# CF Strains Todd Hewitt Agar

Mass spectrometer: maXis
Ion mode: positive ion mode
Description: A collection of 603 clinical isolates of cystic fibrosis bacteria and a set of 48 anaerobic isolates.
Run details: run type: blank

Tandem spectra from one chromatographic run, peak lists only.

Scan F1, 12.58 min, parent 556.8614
98.999 (38), 121.070 (34), 148.034 (35), 161.080 (40), 179.116 (37), 216.925 (63), 226.955 (100), 243.946 (37), 285.811 (38), 298.027 (57), 519.370 (45), 542.668 (35), 554.370 (36), 555.338 (44)

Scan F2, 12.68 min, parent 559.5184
158.966 (24), 216.923 (20), 217.924 (11), 218.917 (14), 218.938 (11), 226.952 (33), 291.230 (12), 352.884 (11), 366.989 (11), 386.934 (12), 433.011 (13), 515.316 (14), 541.908 (11), 559.517 (100)

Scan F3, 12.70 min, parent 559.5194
63.051 (11), 158.962 (26), 184.977 (14), 195.102 (10), 220.917 (11), 249.149 (10), 282.277 (12), 313.189 (12), 338.900 (12), 424.140 (11), 446.477 (12), 469.314 (10), 515.322 (15), 559.517 (100)

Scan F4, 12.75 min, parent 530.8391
90.975 (23), 123.082 (11), 158.967 (46), 163.008 (13), 190.939 (12), 226.951 (100), 245.058 (12), 269.994 (12), 270.990 (12), 362.923 (19), 443.766 (11), 465.363 (11), 507.836 (12), 528.817 (11)

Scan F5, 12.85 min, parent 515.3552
82.943 (16), 106.951 (21), 128.953 (16), 158.964 (50), 162.998 (26), 174.015 (16), 175.037 (29), 176.067 (67), 226.953 (41), 250.921 (17), 298.044 (17), 312.040 (29), 469.367 (18), 515.354 (100)

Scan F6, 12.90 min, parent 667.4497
199.131 (12), 226.953 (100), 298.964 (11), 302.214 (11), 311.284 (12), 315.231 (11), 327.947 (11), 362.920 (14), 371.228 (12), 430.909 (20), 510.558 (44), 511.567 (20), 598.925 (11), 664.967 (12)

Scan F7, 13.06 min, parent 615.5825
90.980 (9), 109.094 (11), 162.061 (12), 166.094 (12), 176.069 (18), 216.924 (12), 226.953 (15), 243.924 (9), 284.817 (9), 306.234 (9), 311.007 (8), 342.864 (9), 613.483 (9), 615.581 (100)

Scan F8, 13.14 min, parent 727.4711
101.100 (7), 158.967 (8), 226.951 (14), 345.222 (8), 384.851 (7), 388.850 (8), 430.912 (8), 456.836 (13), 589.514 (16), 683.454 (7), 685.434 (100), 686.438 (43), 687.442 (10), 688.435 (9)

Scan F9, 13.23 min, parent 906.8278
162.073 (15), 206.039 (14), 226.951 (100), 294.936 (16), 325.281 (14), 362.925 (21), 430.913 (60), 498.897 (28), 566.892 (21), 577.521 (30), 697.468 (15), 702.857 (14), 740.510 (16), 878.070 (15)

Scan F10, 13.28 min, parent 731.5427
79.056 (13), 95.086 (11), 117.098 (11), 162.864 (16), 225.863 (14), 339.279 (12), 372.194 (13), 493.761 (14), 564.560 (17), 589.518 (100), 590.521 (41), 591.538 (13), 592.538 (16), 593.998 (12)

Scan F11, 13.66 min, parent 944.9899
344.945 (46), 510.160 (29), 716.053 (34), 740.813 (32), 746.527 (37), 781.760 (37), 783.457 (33), 784.737 (28), 810.313 (34), 839.770 (35), 844.639 (30), 847.443 (27), 868.569 (28), 944.994 (100)
